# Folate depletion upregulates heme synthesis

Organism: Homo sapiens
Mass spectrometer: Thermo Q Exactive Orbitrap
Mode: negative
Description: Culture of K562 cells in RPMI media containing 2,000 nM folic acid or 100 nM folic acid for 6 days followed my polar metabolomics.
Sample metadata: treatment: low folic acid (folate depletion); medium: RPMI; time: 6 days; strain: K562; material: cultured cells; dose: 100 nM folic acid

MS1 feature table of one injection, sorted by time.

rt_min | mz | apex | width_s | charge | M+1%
19.04 | 758.757 | 4.1e5 | 17 | - | -
19.04 | 789.407 | 4.1e5 | 19 | - | -
19.04 | 754.086 | 3.9e5 | 17 | - | -
19.04 | 838.060 | 3.9e5 | 19 | - | -
19.04 | 171.960 | 3.7e5 | 26 | - | -
19.04 | 983.675 | 3.6e5 | 11 | - | -
19.04 | 719.265 | 3.4e5 | 19 | 2 | 104
19.04 | 825.229 | 3.1e5 | 13 | - | -
19.04 | 343.896 | 3.0e5 | 19 | - | -
19.04 | 294.921 | 2.8e5 | 17 | - | -
19.04 | 162.967 | 2.2e5 | 19 | - | -
19.04 | 294.890 | 2.0e5 | 15 | - | -
19.04 | 237.932 | 2.0e5 | 20 | - | -
19.04 | 91.637 | 1.9e5 | 15 | - | -
19.04 | 306.921 | 1.8e5 | 29 | - | -
19.04 | 91.639 | 1.8e5 | 17 | - | -
19.04 | 845.229 | 1.8e5 | 15 | - | -
19.04 | 311.891 | 1.5e5 | 5 | - | -
19.04 | 376.907 | 1.3e5 | 13 | - | -
19.04 | 79.865 | 1.1e5 | 19 | - | -
19.04 | 229.024 | 1.1e5 | 18 | - | -
19.04 | 310.935 | 1.0e5 | 18 | - | -
19.04 | 262.907 | 9.9e4 | 11 | - | -
19.04 | 315.401 | 9.5e4 | 6 | - | -
19.04 | 240.949 | 9.2e4 | 10 | - | -
19.04 | 103.411 | 9.0e4 | 19 | - | -
19.04 | 103.413 | 8.8e4 | 19 | - | -
19.04 | 434.843 | 8.7e4 | 24 | - | -
19.04 | 333.899 | 8.3e4 | 11 | - | -
19.04 | 468.855 | 8.3e4 | 9 | - | -
19.04 | 417.855 | 8.2e4 | 17 | - | -
19.04 | 402.884 | 8.2e4 | 19 | - | -
19.04 | 76.200 | 7.6e4 | 11 | - | -
19.06 | 652.790 | 8.0e5 | 18 | 1 | 11
19.06 | 580.312 | 3.1e5 | 13 | 2 | 108
19.06 | 683.442 | 2.4e5 | 19 | - | -
19.06 | 666.782 | 2.3e5 | 15 | - | -
19.07 | 507.835 | 6.6e5 | 18 | 1 | 50
19.07 | 277.924 | 5.1e5 | 20 | - | -
19.07 | 188.931 | 4.9e5 | 19 | - | -
